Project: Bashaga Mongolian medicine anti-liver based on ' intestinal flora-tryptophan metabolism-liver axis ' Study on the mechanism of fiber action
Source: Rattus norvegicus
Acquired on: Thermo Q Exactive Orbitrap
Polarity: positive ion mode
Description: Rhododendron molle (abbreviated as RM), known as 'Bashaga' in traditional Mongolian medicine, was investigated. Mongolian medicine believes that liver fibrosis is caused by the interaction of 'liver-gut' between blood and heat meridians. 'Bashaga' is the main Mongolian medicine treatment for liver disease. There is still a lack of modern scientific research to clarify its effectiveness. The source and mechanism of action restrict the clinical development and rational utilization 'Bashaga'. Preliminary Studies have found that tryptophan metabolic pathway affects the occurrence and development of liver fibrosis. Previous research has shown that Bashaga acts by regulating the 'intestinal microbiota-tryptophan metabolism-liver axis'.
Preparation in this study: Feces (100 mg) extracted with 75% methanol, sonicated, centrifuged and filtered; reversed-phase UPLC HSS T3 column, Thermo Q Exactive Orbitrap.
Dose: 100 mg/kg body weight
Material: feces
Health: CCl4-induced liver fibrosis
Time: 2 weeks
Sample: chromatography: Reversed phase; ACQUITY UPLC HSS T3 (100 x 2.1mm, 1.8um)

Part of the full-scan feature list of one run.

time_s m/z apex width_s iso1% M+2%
515 211.169 2.2e5 15 - -
515 167.143 2.0e5 15 - -
515 111.117 1.9e5 20 - -
515 153.127 1.7e5 22 - -
515 395.240 1.6e5 13 - -
515 393.315 1.4e5 18 - -
517 423.362 1.2e6 11 34 -
517 322.274 5.8e5 9 34 -
517 717.395 4.2e5 18 41 -
517 314.287 3.9e5 13 - -
517 586.415 3.2e5 11 - -
517 453.357 2.6e5 20 - -
517 385.310 2.2e5 15 - -
517 603.424 1.9e5 9 - -
517 523.339 1.6e5 42 - -
517 367.263 1.6e5 9 - -
517 418.340 1.6e5 18 - -
517 101.509 1.4e5 15 - -
517 253.216 1.3e5 15 - -
519 391.320 1.0e6 11 - -
519 493.292 1.0e6 24 29 -
519 311.258 9.3e5 15 20 -
519 511.303 7.6e5 20 27 -
519 542.389 5.2e5 9 - -
519 112.520 4.9e5 35 - -
519 431.313 3.7e5 7 - -
519 481.293 3.3e5 9 - -
519 317.063 3.2e5 20 - -
519 110.522 3.0e5 85 - -
519 309.242 2.6e5 55 - -
519 373.310 2.5e5 18 - -
519 657.360 2.1e5 20 - -
519 166.991 1.9e5 159 - -
519 365.136 1.8e5 9 - -
519 130.522 1.5e5 66 - -
519 161.096 1.5e5 11 - -
519 461.362 1.5e5 20 - -
521 484.342 1.3e6 9 30 -
521 501.356 6.6e5 20 38 -
521 475.282 6.4e5 24 28 -
521 265.252 6.2e5 11 - -
521 247.242 5.2e5 9 - -
521 601.333 4.1e5 13 - -
521 533.285 4.1e5 31 34 -
521 475.326 3.9e5 9 - -
521 375.289 3.8e5 9 - -
521 283.263 2.9e5 11 - -
521 163.075 2.5e5 15 - -
521 623.314 2.2e5 11 - -
521 456.405 1.8e5 9 - -
521 314.277 1.7e5 9 - -
521 331.206 1.5e5 24 - -
523 510.355 1.8e6 15 29 -
523 427.282 9.9e5 7 - -
523 339.289 9.7e5 28 21 -
523 498.363 7.7e5 13 - -
523 405.300 6.8e5 9 - -
523 225.091 4.8e5 9 - -
523 392.339 3.2e5 9 - -
526 548.371 8.9e5 11 36 -
526 371.294 8.4e5 9 - -
526 391.335 7.3e5 9 - -
526 209.096 3.5e5 18 - -
526 349.154 3.4e5 9 - -
526 506.360 2.9e5 13 - -
526 146.060 2.8e5 15 - -
526 176.156 2.7e5 9 - -
526 192.065 2.5e5 13 - -
526 327.268 1.8e5 13 - -
526 316.183 1.4e5 39 - -
528 517.388 2.2e5 67 - -
528 231.174 1.4e5 9 - -
528 459.383 1.4e5 24 - -
530 425.341 2.2e6 11 32 -
530 454.337 6.0e5 11 - -
530 209.190 4.8e5 11 - -
530 349.235 4.6e5 22 - -
530 369.279 2.8e5 11 - -
530 387.289 2.5e5 11 - -
532 439.357 2.1e6 11 33 -
532 401.305 1.6e6 9 - -
532 508.376 6.0e5 13 32 -
532 421.346 5.1e5 20 28 -
532 407.331 4.3e5 13 - -
532 774.483 2.9e5 24 - -
532 393.351 2.0e5 9 - -
532 255.211 1.4e5 26 - -
534 409.331 2.1e6 9 26 -
534 351.289 1.5e6 9 - -
534 177.164 1.3e6 9 14 -
534 410.311 1.1e6 9 12 -
534 361.273 9.4e5 9 - -
534 485.308 8.8e5 9 - -
534 451.354 6.0e5 22 28 -
534 297.279 5.7e5 42 - -
534 247.169 5.7e5 9 - -
534 391.320 5.2e5 11 - -
534 399.271 4.3e5 9 - -
534 476.346 3.5e5 11 - -
534 251.164 2.8e5 13 - -
